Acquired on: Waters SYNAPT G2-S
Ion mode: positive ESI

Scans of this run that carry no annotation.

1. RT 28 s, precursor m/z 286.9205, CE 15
big peaks: [209.876	209.871]
mid-size peaks: [210.878	227.883	227.904	157.895	268.910	236.893	212.870	192.874	262.091]
small peaks: [194.164	173.077	200.932	161.899	191.817	128.893	211.880]

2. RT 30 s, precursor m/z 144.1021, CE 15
big peaks: [121.299	128.058	144.104]

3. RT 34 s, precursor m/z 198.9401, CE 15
big peaks: [108.961	140.918	124.941]
mid-size peaks: [144.189	154.967	110.960	158.966	104.027	110.978	156.968	147.943	139.973	114.955	126.971	156.100	135.971	136.049	139.908]

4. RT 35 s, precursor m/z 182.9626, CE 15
big peaks: [152.200	126.976	140.919]
mid-size peaks: [130.851	114.953	145.025	155.968	122.073]

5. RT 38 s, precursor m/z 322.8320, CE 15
big peaks: [186.913	164.930	196.868	180.905]
mid-size peaks: [209.885	196.876	218.865	280.188	202.889	218.856	233.179	233.850	292.343	249.049	189.062	173.033	197.050	180.900]

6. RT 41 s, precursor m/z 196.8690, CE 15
big peaks: [111.077	110.069	126.025]
mid-size peaks: [110.073	141.050	144.963	102.943	137.036]

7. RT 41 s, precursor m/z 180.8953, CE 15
big peaks: [110.074	138.070	107.271]

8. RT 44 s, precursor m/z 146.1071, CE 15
big peaks: [146.108	146.105]
mid-size peaks: [144.102	103.061	127.100	129.076	115.063]

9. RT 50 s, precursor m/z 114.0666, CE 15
big peaks: [114.065]

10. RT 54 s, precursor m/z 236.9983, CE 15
big peaks: [196.096	138.888	160.985	128.107	164.090	155.045	135.102	160.153]
mid-size peaks: [124.087	102.944	145.154	206.867	190.142	202.805	110.965	167.800	150.903	168.106]

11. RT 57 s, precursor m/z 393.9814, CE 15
big peaks: [170.069	173.961	124.990	114.065	149.961	143.987	170.947	201.955	124.008	210.939	168.065	190.981	147.043	185.098	155.977	101.976	152.043	339.895]

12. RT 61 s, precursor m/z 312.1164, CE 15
big peaks: [267.094	132.904	155.976	220.002	166.055	223.085	184.077	183.097	124.995	160.039	154.902	200.063	266.085	108.047	172.906	262.063	183.069	265.095]

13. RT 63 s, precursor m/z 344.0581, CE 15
big peaks: [151.088	344.061	215.015	197.910	136.930	150.094	249.887	217.906	115.007	108.042	182.013	261.130	106.015	126.037	293.087	214.906	171.076	110.025]

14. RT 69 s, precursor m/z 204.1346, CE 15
big peaks: [120.955	131.066	164.987	141.112	147.089	128.050	152.985	109.052	160.039	141.992	163.097	130.064]
mid-size peaks: [119.989	145.075]

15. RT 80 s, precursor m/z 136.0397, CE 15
big peaks: [105.071	105.015	107.047	108.044	136.037]

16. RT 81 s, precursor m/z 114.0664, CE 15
big peaks: [114.066]

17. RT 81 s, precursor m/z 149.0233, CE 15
big peaks: [110.061	108.044	122.025]
mid-size peaks: [136.038	135.054]
small peaks: [120.065	123.029	126.058	134.061	136.044	109.051	110.037	135.046]

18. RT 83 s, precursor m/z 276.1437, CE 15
big peaks: [276.143	201.044	136.933	201.048	193.028	115.038	128.065	134.953]
mid-size peaks: [238.002	191.010	186.062	133.078	110.078	124.970	173.051	188.039	152.957	234.986]

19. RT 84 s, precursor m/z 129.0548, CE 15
big peaks: [103.057]

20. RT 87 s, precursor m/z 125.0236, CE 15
big peaks: [103.242]

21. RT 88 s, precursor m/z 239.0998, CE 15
big peaks: [196.098	152.071]
mid-size peaks: [158.995	151.083	110.034	168.104	239.101	140.042	165.047	128.107	139.027	123.961	124.050	144.101	162.969	125.997	133.050	110.143]

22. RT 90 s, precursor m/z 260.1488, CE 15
big peaks: [114.066	260.148	182.985]
mid-size peaks: [200.925	115.069	117.991	145.102	115.965	110.974	200.037	243.169	119.038	133.032	136.935	136.992	211.943	156.953	174.059]

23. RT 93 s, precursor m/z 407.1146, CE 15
big peaks: [231.085	407.110	334.910]
mid-size peaks: [310.988	243.113	403.349	220.998	218.991	169.982	274.924	306.237	160.039	370.893	375.997	315.950	133.981	149.054	185.964]

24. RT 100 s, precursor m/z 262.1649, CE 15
big peaks: [160.075	144.104	148.076	245.095	131.058	191.044	158.932	175.979	262.167	134.978	162.091	185.019	200.030	220.100	204.984	198.979	202.964]
mid-size peaks: [163.090]

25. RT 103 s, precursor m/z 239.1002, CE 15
big peaks: [110.035]
mid-size peaks: [136.049	193.089	124.007	227.874	179.058	195.081	194.041	220.093	180.079	119.072	128.048	239.100	154.063	120.082	170.093	160.077	121.083]

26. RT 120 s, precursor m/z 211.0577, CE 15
big peaks: [211.054	167.071	135.090	147.093	108.929	101.940	197.066	132.067	109.086	108.962	166.965	111.045	149.106	157.185	109.051]
mid-size peaks: [129.168	153.023	161.803]

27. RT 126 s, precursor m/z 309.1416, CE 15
big peaks: [121.068	107.049	231.066	222.058	283.171	224.016]
mid-size peaks: [110.052	110.951	122.070	207.101	181.082	205.101	233.103	103.056	129.071	151.076	256.127	145.027]

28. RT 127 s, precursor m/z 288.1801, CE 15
big peaks: [174.969	163.073	130.084	254.118	144.044	165.022	150.065	171.081	107.050	181.035	203.032	201.094	145.050	149.010	146.061	272.148	108.053	161.019]

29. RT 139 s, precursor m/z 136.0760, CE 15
big peaks: [122.202]

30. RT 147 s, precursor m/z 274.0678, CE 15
big peaks: [160.075	115.055	201.059	229.088	230.157	132.996	237.076	142.066	176.052	213.022	174.026	200.118	190.021	181.100	199.980	119.983	147.012]
mid-size peaks: [110.976]
